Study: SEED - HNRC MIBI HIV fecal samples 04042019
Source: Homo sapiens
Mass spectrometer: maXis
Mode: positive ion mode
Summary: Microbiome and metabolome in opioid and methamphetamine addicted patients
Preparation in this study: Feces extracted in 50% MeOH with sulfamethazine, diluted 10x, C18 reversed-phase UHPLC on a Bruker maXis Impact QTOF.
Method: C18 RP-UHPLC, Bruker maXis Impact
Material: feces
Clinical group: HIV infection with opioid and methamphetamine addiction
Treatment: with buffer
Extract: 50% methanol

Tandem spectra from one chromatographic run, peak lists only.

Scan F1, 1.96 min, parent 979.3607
mz,intensity
126.0567,23
168.0682,10
186.0770,7
194.0831,4
198.0803,7
199.0625,5
212.0932,22
240.0886,20
241.0903,3
258.0977,51
259.1003,7
276.1076,21
294.1167,5
348.1304,100
349.1339,16
468.1713,4
494.1821,11
495.1895,4

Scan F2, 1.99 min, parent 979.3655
mz,intensity
126.0557,20
168.0674,4
186.0777,8
198.0775,8
199.0623,5
212.0902,17
226.9588,3
240.0883,15
241.0925,3
258.1009,52
259.0983,6
276.1091,25
348.1298,100
349.1299,15
458.1680,5
468.1654,3
494.1859,5

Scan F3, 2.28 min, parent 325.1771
mz,intensity
120.0808,5
163.0903,5
189.1059,15
190.1052,5
207.1129,100
208.1198,9
239.1134,5
325.1769,67

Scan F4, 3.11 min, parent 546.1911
mz,intensity
83.0880,4
84.0462,5
84.0841,3
86.0965,4
120.0856,4
126.0942,7
129.1049,8
136.0759,3
215.1410,4
229.1157,3
238.1234,3
266.1457,3
297.1546,3
328.1959,3
385.0865,11
403.0961,100
404.0997,18
405.0994,8
467.3143,3
481.2595,4
503.2626,3
546.1847,7

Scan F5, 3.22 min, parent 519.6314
mz,intensity
84.0825,3
86.0991,5
87.0462,4
88.0467,2
89.0609,56
117.0948,2
120.0817,4
129.1025,5
131.0715,4
133.0873,100
134.0903,8
157.1314,2
175.1006,2
177.1138,41
178.1157,5
183.1143,3
211.1110,2
221.1381,8
230.0684,2
265.1633,3
279.1367,2
283.1743,3
286.1391,2
459.2818,3
503.3067,21
504.3144,5

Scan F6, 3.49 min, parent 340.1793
mz,intensity
121.0682,46
340.1806,100

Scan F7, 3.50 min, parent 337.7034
mz,intensity
124.0780,57
129.1020,42
136.0757,47
148.0765,100
152.0723,42
163.0269,38
166.0867,79
181.0950,45
194.0840,42
273.1626,46
293.1381,39

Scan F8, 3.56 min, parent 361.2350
mz,intensity
84.0828,10
86.0989,12
89.0607,27
120.0829,12
133.0871,20
155.1174,9
196.0838,9
359.1871,16
361.2362,100

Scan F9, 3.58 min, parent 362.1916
mz,intensity
89.0616,71
133.0869,73
166.0955,49
170.0592,53
207.0503,53
362.1890,100

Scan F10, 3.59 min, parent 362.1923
mz,intensity
86.0643,51
120.0823,100
133.0885,43
177.1119,52
362.1888,47

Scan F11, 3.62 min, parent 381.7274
mz,intensity
89.0626,70
129.1017,17
131.0737,14
133.0874,100
134.0920,13
144.0766,22
177.1138,33
221.1396,13
262.1328,15
287.1458,15

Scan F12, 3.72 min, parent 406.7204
mz,intensity
89.0615,79
129.1062,30
133.0865,41
176.1075,26
177.1076,27
404.2184,23
406.7177,100
